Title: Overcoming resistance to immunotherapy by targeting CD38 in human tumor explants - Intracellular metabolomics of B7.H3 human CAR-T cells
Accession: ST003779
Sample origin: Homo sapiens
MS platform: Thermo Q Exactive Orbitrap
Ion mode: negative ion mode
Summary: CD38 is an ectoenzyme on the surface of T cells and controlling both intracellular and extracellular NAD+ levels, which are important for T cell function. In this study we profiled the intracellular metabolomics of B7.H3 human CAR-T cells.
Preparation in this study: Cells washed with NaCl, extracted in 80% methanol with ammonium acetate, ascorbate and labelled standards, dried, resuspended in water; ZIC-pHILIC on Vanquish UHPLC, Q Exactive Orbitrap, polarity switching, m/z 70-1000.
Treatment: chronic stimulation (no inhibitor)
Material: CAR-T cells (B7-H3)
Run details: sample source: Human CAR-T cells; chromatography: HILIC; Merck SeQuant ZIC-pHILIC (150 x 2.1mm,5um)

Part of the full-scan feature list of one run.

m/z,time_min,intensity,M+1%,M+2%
147.034,10.57,3.1e5,-,-
423.022,10.57,3.1e5,-,-
208.046,10.57,3.1e5,-,-
304.989,10.57,3.1e5,-,-
129.024,10.57,3.0e5,-,-
124.019,10.57,2.5e5,-,-
228.996,10.57,2.4e5,-,-
229.082,10.57,2.3e5,-,-
190.982,10.57,1.9e5,-,-
424.042,10.59,1.3e6,-,-
343.028,10.59,9.3e5,19,-
341.072,10.59,5.0e5,-,-
173.026,10.59,3.2e5,-,-
417.051,10.59,2.7e5,-,-
421.023,10.59,2.6e5,-,-
269.012,10.59,2.1e5,-,-
379.032,10.61,1.0e6,-,-
116.983,10.61,3.5e5,-,-
140.012,10.63,1.6e6,-,-
265.056,10.63,5.2e5,-,-
378.036,10.63,2.1e5,-,-
397.043,10.65,6.1e5,-,-
192.973,10.65,2.7e5,-,-
408.992,10.65,2.2e5,-,-
252.994,10.65,2.0e5,-,-
242.030,10.67,7.6e5,13,-
468.958,10.67,4.6e5,24,-
241.035,10.67,2.4e5,-,-
390.981,10.69,1.4e6,14,-
372.971,10.69,1.3e6,15,-
223.024,10.69,4.3e5,-,-
285.025,10.69,4.3e5,-,-
389.985,10.69,3.8e5,-,-
386.034,10.71,2.6e5,-,-
404.044,10.71,1.7e5,-,-
245.971,10.73,4.6e5,-,-
219.051,10.73,2.7e5,-,-
258.061,10.75,1.2e6,11,-
302.051,10.75,1.2e6,13,-
371.025,10.75,8.5e5,-,-
194.007,10.75,4.8e5,-,-
450.948,10.75,2.7e5,29,-
442.962,10.75,2.4e5,-,-
212.056,10.75,2.3e5,-,-
362.036,10.77,3.3e5,-,-
372.039,10.77,2.8e5,-,-
182.046,10.77,2.7e5,-,-
240.051,10.77,2.6e5,-,-
364.052,10.77,2.1e5,-,-
322.044,10.77,2.0e5,-,-
364.985,10.77,1.9e5,-,-
226.035,10.79,9.5e5,12,-
170.009,10.79,6.9e5,-,-
126.019,10.79,6.2e5,-,-
110.024,10.79,4.9e5,-,-
394.031,10.79,3.6e5,-,-
205.035,10.79,3.3e5,-,-
238.035,10.79,3.2e5,-,-
222.040,10.79,3.0e5,-,-
198.040,10.79,2.6e5,-,-
371.987,10.79,2.1e5,-,-
282.025,10.79,1.8e5,-,-
377.017,10.81,1.7e6,14,-
395.027,10.81,1.4e6,12,-
217.035,10.81,1.4e6,9,-
259.022,10.81,6.2e5,-,-
376.021,10.81,4.9e5,-,-
170.046,10.81,3.9e5,-,-
288.996,10.81,2.5e5,-,-
330.952,10.81,2.2e5,-,-
194.045,10.81,2.1e5,-,-
131.035,10.81,1.8e5,-,-
140.035,10.81,1.7e5,-,-
333.059,10.83,1.5e6,19,-
127.003,10.83,1.2e6,-,-
142.014,10.83,6.7e5,-,-
369.031,10.83,4.3e5,-,-
249.025,10.83,4.0e5,-,-
160.025,10.83,3.8e5,-,-
221.030,10.83,3.2e5,-,-
136.040,10.83,2.2e5,-,-
196.025,10.83,2.0e5,-,-
300.036,10.83,1.8e5,-,-
387.041,10.83,1.8e5,-,-
206.030,10.85,7.9e5,-,-
236.041,10.85,7.0e5,-,-
178.051,10.85,6.2e5,-,-
362.084,10.85,5.0e5,17,-
333.027,10.85,3.8e5,-,-
204.015,10.85,2.3e5,-,-
132.030,10.85,1.7e5,-,-
363.068,10.86,6.7e5,-,-
168.990,10.86,5.0e5,-,-
363.001,10.86,4.5e5,-,-
351.037,10.86,4.4e5,-,-
291.083,10.86,4.1e5,-,-
187.025,10.86,3.8e5,-,-
261.025,10.86,3.3e5,-,-
216.928,10.86,2.2e5,-,-
422.038,10.86,1.7e5,-,-
337.089,10.88,1.0e6,12,-
407.083,10.88,4.2e5,-,-
367.105,10.88,4.0e5,-,-
319.011,10.88,3.8e5,-,-
409.099,10.88,2.6e5,-,-
316.937,10.88,2.3e5,-,-
362.006,10.88,1.9e5,-,-
242.054,10.88,1.7e5,-,-
236.987,10.90,1.2e6,-,-
364.057,10.90,1.1e6,-,-
321.063,10.90,8.7e5,-,-
280.977,10.90,8.1e5,-,-
323.062,10.90,6.7e5,-,-
201.037,10.90,6.7e5,-,-
397.079,10.90,5.1e5,-,-
299.015,10.90,4.1e5,-,-
427.036,10.90,4.1e5,-,-
523.068,10.90,4.0e5,-,-
359.119,10.90,4.0e5,-,-
277.032,10.90,4.0e5,-,-
125.024,10.90,3.9e5,-,-
531.054,10.90,3.6e5,-,-
436.932,10.90,3.4e5,-,-
443.033,10.90,2.6e5,-,-
208.993,10.90,2.3e5,-,-
183.041,10.90,1.9e5,-,-
215.019,10.90,1.9e5,-,-
320.067,10.90,1.7e5,-,-
243.062,10.92,1.7e6,9,-
279.072,10.92,1.4e6,13,-
161.045,10.92,1.3e6,-,-
174.947,10.92,1.2e6,-,-
358.955,10.92,1.1e6,-,-
283.029,10.92,1.0e6,-,-
313.004,10.92,8.8e5,-,-
314.965,10.92,8.5e5,-,-
78.959,10.92,7.2e5,-,-
379.068,10.92,5.2e5,-,-
357.959,10.92,3.5e5,-,-
235.991,10.92,3.4e5,-,-
285.018,10.92,3.2e5,-,-
234.913,10.92,3.0e5,-,-
205.052,10.92,2.9e5,-,-
243.014,10.92,2.9e5,-,-
282.033,10.92,2.7e5,-,-
221.012,10.92,2.6e5,-,-
194.946,10.92,2.5e5,-,-
313.968,10.92,2.4e5,-,-
360.943,10.92,2.3e5,-,-
392.903,10.92,2.3e5,-,-
231.014,10.92,2.1e5,-,-
121.040,10.92,2.0e5,-,-
170.997,10.92,1.9e5,-,-
286.970,10.92,1.9e5,-,-
479.067,10.92,1.8e5,-,-
215.032,10.92,1.8e5,-,-
142.998,10.94,1.4e6,7,-
170.993,10.94,9.9e5,-,-
361.007,10.94,9.6e5,-,-
140.983,10.94,9.5e5,-,-
124.988,10.94,5.3e5,-,-
213.051,10.94,4.0e5,-,-
252.924,10.94,3.6e5,-,-
312.007,10.94,3.1e5,-,-
257.041,10.94,2.6e5,-,-
505.013,10.94,2.4e5,-,-
279.981,10.94,2.2e5,-,-
254.913,10.94,2.2e5,-,-
360.010,10.94,2.1e5,-,-
169.014,10.94,2.0e5,-,-
179.064,10.94,1.8e5,-,-
318.046,10.94,1.8e5,-,-
90.971,10.94,1.8e5,-,-
282.993,10.94,1.8e5,-,-
297.025,10.94,1.7e5,-,-
198.004,10.94,1.7e5,-,-
293.051,10.96,3.6e5,-,-
278.951,10.96,3.3e5,-,-
259.045,10.96,3.3e5,-,-
625.948,10.96,3.2e5,-,-
516.972,10.96,3.0e5,30,-
229.035,10.96,2.5e5,-,-
527.008,10.96,2.4e5,-,-
549.952,10.96,2.3e5,-,-
261.061,10.96,2.2e5,-,-
449.031,10.96,2.0e5,-,-
421.062,10.96,1.7e5,-,-
445.053,10.98,9.9e5,-,-
461.057,10.98,6.1e5,15,-
558.911,10.98,4.3e5,-,-
545.967,10.98,3.5e5,33,-
289.032,10.98,3.3e5,-,-
264.473,10.98,3.3e5,-,-
233.030,10.98,3.0e5,-,-
279.035,10.98,2.1e5,-,-
609.964,10.98,2.0e5,-,-
270.939,10.98,1.9e5,-,-
288.949,11.00,7.7e5,-,-
257.030,11.00,7.4e5,11,-
141.019,11.00,4.9e5,-,-
213.040,11.00,3.7e5,-,-
431.047,11.00,3.0e5,-,-
195.030,11.00,2.6e5,-,-
287.953,11.00,1.9e5,-,-
366.927,11.00,1.8e5,-,-
549.937,11.00,1.8e5,-,-
305.062,11.00,1.7e5,-,-
185.009,11.02,1.5e6,7,-
201.004,11.02,7.8e5,-,-
247.045,11.02,4.4e5,-,-
367.051,11.02,4.2e5,-,-
210.972,11.02,3.7e5,-,-
307.030,11.02,3.5e5,-,-
186.004,11.02,3.2e5,-,-
380.063,11.02,2.8e5,-,-
465.088,11.02,2.5e5,-,-
194.905,11.02,2.2e5,-,-
281.051,11.02,2.0e5,-,-
395.063,11.04,6.0e5,-,-
201.040,11.04,2.6e5,-,-
336.898,11.04,2.6e5,-,-
249.061,11.04,2.4e5,-,-
270.025,11.04,2.1e5,-,-
266.088,11.04,2.0e5,-,-
301.020,11.04,1.7e5,-,-
146.993,11.06,5.9e5,-,-
149.009,11.06,4.9e5,-,-
114.019,11.06,2.4e5,-,-
476.072,11.06,1.7e5,-,-
425.038,11.08,1.4e6,-,-
335.157,11.08,9.8e5,-,-
88.988,11.08,9.4e5,-,-
477.069,11.08,7.0e5,25,-
466.942,11.08,5.0e5,-,-
273.025,11.08,4.5e5,-,-
406.031,11.10,5.5e5,-,-
183.030,11.10,3.1e5,-,-
349.021,11.10,2.9e5,-,-
381.048,11.10,2.4e5,-,-
321.026,11.10,2.1e5,-,-
207.003,11.10,2.0e5,-,-
118.014,11.10,1.9e5,-,-
392.015,11.12,1.2e6,-,-
346.055,11.12,2.7e5,-,-
365.016,11.12,2.6e5,-,-
402.995,11.14,8.4e5,-,-
117.019,11.14,6.0e5,-,-
390.954,11.14,3.9e5,-,-
78.959,11.14,3.0e5,-,-
328.937,11.14,2.7e5,-,-
346.947,11.14,2.2e5,-,-
326.973,11.14,2.0e5,-,-
422.998,11.16,1.4e6,-,-
311.990,11.16,2.7e5,-,-
451.053,11.16,2.5e5,-,-
427.029,11.16,2.3e5,-,-
306.051,11.18,3.8e5,-,-
135.021,11.18,3.2e5,-,-
735.984,11.18,3.0e5,-,-
795.055,11.18,2.4e5,-,-
667.023,11.18,2.4e5,-,-
496.955,11.18,2.3e5,-,-
422.984,11.19,5.8e5,-,-
233.010,11.19,1.8e5,-,-
157.011,11.21,1.4e6,-,-
88.988,11.21,1.2e6,-,-
161.026,11.21,4.2e5,-,-
72.993,11.21,3.3e5,-,-
282.020,11.21,2.6e5,-,-
510.949,11.21,2.3e5,-,-
534.968,11.21,2.2e5,-,-
244.970,11.21,2.2e5,-,-
459.000,11.23,1.9e6,21,-
379.032,11.23,1.8e6,14,-
307.047,11.23,1.7e6,12,-
95.980,11.23,1.2e6,-,-
309.991,11.23,1.1e6,-,-
350.041,11.23,7.4e5,-,-
117.019,11.23,7.2e5,-,-
378.036,11.23,6.1e5,-,-
452.993,11.23,5.3e5,-,-
105.757,11.23,4.6e5,-,-
479.107,11.23,4.2e5,-,-
445.003,11.23,3.1e5,-,-
423.252,11.23,3.1e5,-,-
422.789,11.23,2.8e5,-,-
689.007,11.23,2.7e5,-,-
87.045,11.23,1.7e5,-,-
312.992,11.23,1.7e5,-,-
279.052,11.25,1.5e6,-,-
76.970,11.25,1.4e6,-,-
135.025,11.25,1.4e6,-,-
134.047,11.25,5.7e5,-,-
474.974,11.25,4.2e5,-,-
500.999,11.25,2.7e5,-,-
480.982,11.27,5.2e5,-,-
338.072,11.29,6.5e5,-,-
238.007,11.29,5.2e5,-,-
306.939,11.29,3.9e5,-,-
362.051,11.29,3.2e5,-,-
135.013,11.29,2.7e5,-,-
278.056,11.31,4.3e5,-,-
172.985,11.31,2.4e5,-,-
333.057,11.31,1.9e5,-,-
392.027,11.31,1.9e5,-,-
176.020,11.31,1.8e5,-,-
313.020,11.33,3.1e5,-,-
88.988,11.35,1.2e6,-,-
200.020,11.35,8.5e5,-,-
221.030,11.35,3.0e5,-,-
492.938,11.35,1.9e5,-,-
219.175,11.37,3.5e5,-,-
321.046,11.37,3.3e5,-,-
335.073,11.37,3.0e5,-,-
250.978,11.37,2.1e5,-,-
75.009,11.39,9.0e5,-,-
395.027,11.39,6.5e5,17,-
466.942,11.39,5.4e5,-,-
135.047,11.39,1.9e5,-,-
259.022,11.41,1.0e6,9,-
509.058,11.41,2.0e5,-,-
256.046,11.41,1.7e5,-,-
267.035,11.43,3.1e5,-,-
363.037,11.43,2.7e5,-,-
417.059,11.43,1.8e5,-,-
135.025,11.45,8.1e5,-,-
387.969,11.45,7.0e5,-,-
293.051,11.45,5.3e5,-,-
179.019,11.45,3.4e5,-,-
429.088,11.45,3.2e5,-,-
425.080,11.45,2.2e5,-,-
185.009,11.45,2.0e5,-,-
245.041,11.45,1.9e5,-,-
255.014,11.45,1.8e5,-,-
249.061,11.45,1.8e5,-,-
362.997,11.45,1.8e5,-,-
96.977,11.47,7.9e5,-,-
201.051,11.47,7.3e5,11,-
432.091,11.47,4.0e5,-,-
426.021,11.47,2.9e5,-,-
270.025,11.47,2.8e5,-,-
247.045,11.47,2.7e5,-,-
184.985,11.47,2.4e5,-,-
402.011,11.49,2.6e5,-,-
341.072,11.51,6.7e5,13,-
194.996,11.51,2.3e5,-,-
316.981,11.52,8.2e5,-,-
241.012,11.52,4.5e5,-,-
206.989,11.52,3.6e5,-,-
421.006,11.52,3.1e5,-,-
263.040,11.52,3.1e5,-,-
201.040,11.52,2.1e5,-,-
380.905,11.54,1.7e5,-,-
161.009,11.56,6.7e5,-,-
275.040,11.56,5.7e5,18,-
315.984,11.56,2.0e5,-,-
185.045,11.56,2.0e5,-,-
95.980,11.58,9.7e5,-,-
289.067,11.58,4.4e5,-,-
171.012,11.58,2.8e5,-,-
271.057,11.58,2.4e5,-,-
413.020,11.58,2.1e5,-,-
75.009,11.60,1.0e6,-,-
335.042,11.60,9.6e5,17,-
334.010,11.60,7.2e5,-,-
206.030,11.60,3.1e5,-,-
378.927,11.60,3.0e5,-,-
263.021,11.60,3.0e5,-,-
334.046,11.60,2.8e5,-,-
227.031,11.60,2.7e5,-,-
215.019,11.60,2.3e5,-,-
72.993,11.60,2.1e5,-,-
222.972,11.62,8.6e5,-,-
257.030,11.62,8.6e5,12,-
299.953,11.62,4.1e5,-,-
365.017,11.62,3.7e5,-,-
177.986,11.62,3.6e5,-,-
455.084,11.62,1.8e5,-,-
300.949,11.64,1.6e6,-,-
178.982,11.64,1.5e6,-,-
282.993,11.64,3.1e5,-,-
170.009,11.64,2.6e5,-,-
221.976,11.64,2.2e5,-,-
245.030,11.66,6.7e5,9,-
252.982,11.66,3.1e5,-,-
183.041,11.66,2.5e5,-,-
256.959,11.66,2.0e5,-,-
301.948,11.66,1.8e5,-,-
219.062,11.70,8.5e5,11,-
336.898,11.70,5.1e5,24,-
291.035,11.70,4.2e5,-,-
451.073,11.70,3.1e5,22,-
242.030,11.70,2.7e5,-,-
263.051,11.72,1.2e6,9,-
235.045,11.72,7.1e5,11,-
276.931,11.72,3.8e5,-,-
301.020,11.72,2.5e5,-,-
143.035,11.72,1.8e5,-,-
246.025,11.74,5.3e5,-,-
343.030,11.74,2.9e5,-,-
